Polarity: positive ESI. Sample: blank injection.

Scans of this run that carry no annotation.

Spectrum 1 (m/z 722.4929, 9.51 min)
{"peaks": {"117.0901": 50,"175.1374": 32,"197.0776": 47,"253.1007": 31,"365.1719": 72,"381.1679": 49,"383.1394": 33,"383.1787": 33,"439.2065": 169,"440.2112": 34,"495.2642": 756,"496.2736": 298,"497.2777": 43,"551.3267": 1000,"552.3315": 292,"553.3386": 96,"607.3904": 830,"608.3958": 285,"609.4025": 70,"663.4543": 552,"664.4587": 206,"665.4626": 59,"685.4378": 258,"686.4406": 101}}

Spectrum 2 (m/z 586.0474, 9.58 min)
{"peaks": {"283.2756": 35,"308.2847": 35,"393.9711": 74,"413.9806": 56,"455.9839": 111,"475.9930": 164,"558.0165": 1000,"559.0178": 157,"586.0466": 427}}

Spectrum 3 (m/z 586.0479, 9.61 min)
{"peaks": {"307.1656": 44,"308.2948": 31,"393.9709": 86,"413.9754": 35,"455.9837": 63,"475.9921": 165,"558.0174": 1000,"559.0168": 211,"560.0236": 45,"583.2216": 40,"583.4935": 36,"586.0488": 303}}

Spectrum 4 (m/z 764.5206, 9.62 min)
{"peaks": {"121.1040": 53,"133.0919": 52,"187.1459": 58,"496.3305": 67,"685.4185": 52,"761.5035": 75,"761.7567": 74,"762.2548": 110,"764.5255": 1000}}

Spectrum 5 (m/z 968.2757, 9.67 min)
{"peaks": {"73.0489": 58,"147.0652": 74,"149.0444": 93,"167.0552": 60,"221.0838": 117,"223.0640": 97,"239.0948": 84,"266.9997": 58,"281.0520": 194,"282.0540": 89,"285.0096": 90,"297.0825": 49,"299.0610": 232,"300.0639": 82,"341.0187": 257,"355.0709": 1000,"356.0709": 357,"357.0681": 233,"359.0295": 260,"360.0280": 114,"371.1010": 388,"372.1030": 87,"415.0380": 80,"429.0891": 568,"430.0898": 228,"431.0891": 167,"445.1223": 99,"503.1069": 72}}

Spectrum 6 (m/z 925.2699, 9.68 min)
{"peaks": {"207.0331": 59,"223.0624": 200,"225.0437": 62,"267.0016": 63,"281.0491": 195,"285.0108": 146,"297.0875": 57,"299.0632": 207,"341.0197": 236,"342.0142": 75,"343.0188": 63,"355.0699": 1000,"356.0713": 358,"357.0688": 248,"359.0282": 271,"360.0288": 98,"371.1027": 457,"372.1025": 182,"373.0984": 119,"429.0901": 343,"430.0872": 171,"431.0814": 94,"432.0871": 53,"445.1178": 132,"446.1213": 69,"447.1140": 55,"922.0096": 435,"923.0010": 66}}

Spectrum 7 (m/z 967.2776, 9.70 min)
{"peaks": {"149.0443": 140,"221.0862": 219,"223.0623": 127,"223.0837": 76,"239.0944": 131,"266.9978": 157,"281.0532": 201,"282.0482": 63,"285.0139": 98,"299.0615": 190,"301.0604": 94,"341.0169": 285,"355.0700": 1000,"356.0713": 408,"357.0677": 267,"359.0315": 239,"360.0270": 164,"371.1006": 384,"372.0992": 140,"373.0975": 152,"415.0362": 132,"429.0884": 638,"430.0910": 245,"431.0886": 174,"445.1230": 163,"447.1137": 66,"503.1119": 72,"505.1062": 64}}

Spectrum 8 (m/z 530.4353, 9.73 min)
{"peaks": {"93.0682": 46,"107.0844": 56,"121.1028": 75,"123.1192": 47,"133.1022": 46,"134.0637": 111,"135.1199": 101,"146.0606": 118,"147.1158": 62,"149.1309": 135,"158.0605": 159,"159.1173": 52,"163.1471": 51,"172.0728": 69,"175.1492": 108,"183.0351": 56,"197.0776": 52,"200.1066": 54,"212.1067": 98,"214.1239": 61,"216.1384": 57,"238.1237": 47,"240.1416": 41,"315.3098": 49,"397.3826": 173,"398.3817": 44,"528.4269": 93,"530.4360": 1000}}

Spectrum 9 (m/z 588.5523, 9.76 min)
{"peaks": {"274.9345": 41,"290.9294": 41,"393.9723": 58,"413.9786": 33,"455.9925": 61,"475.9948": 63,"477.0019": 33,"496.0014": 34,"558.0167": 790,"559.0177": 137,"585.4454": 75,"585.4914": 49,"585.5965": 29,"586.0469": 251,"586.4500": 94,"588.5515": 1000}}

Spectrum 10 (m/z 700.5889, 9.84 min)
{"peaks": {"135.1156": 109,"147.1168": 51,"149.1346": 58,"151.1140": 37,"161.1346": 48,"163.1469": 57,"175.1492": 54,"177.1300": 64,"201.1636": 71,"205.1597": 57,"213.1631": 87,"227.1808": 86,"240.1552": 55,"241.1921": 86,"245.1936": 41,"280.1882": 52,"323.2766": 250,"324.2756": 127,"341.2858": 559,"342.2873": 125,"355.0619": 37,"416.3161": 1000,"417.3203": 301,"504.3211": 38,"698.6173": 41}}

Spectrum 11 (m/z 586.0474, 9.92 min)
{"peaks": {"123.0421": 95,"331.9477": 82,"351.9621": 72,"393.9693": 105,"413.9737": 105,"455.9913": 83,"475.9981": 116,"558.0158": 1000,"559.0151": 111,"583.2769": 59,"586.0485": 410}}
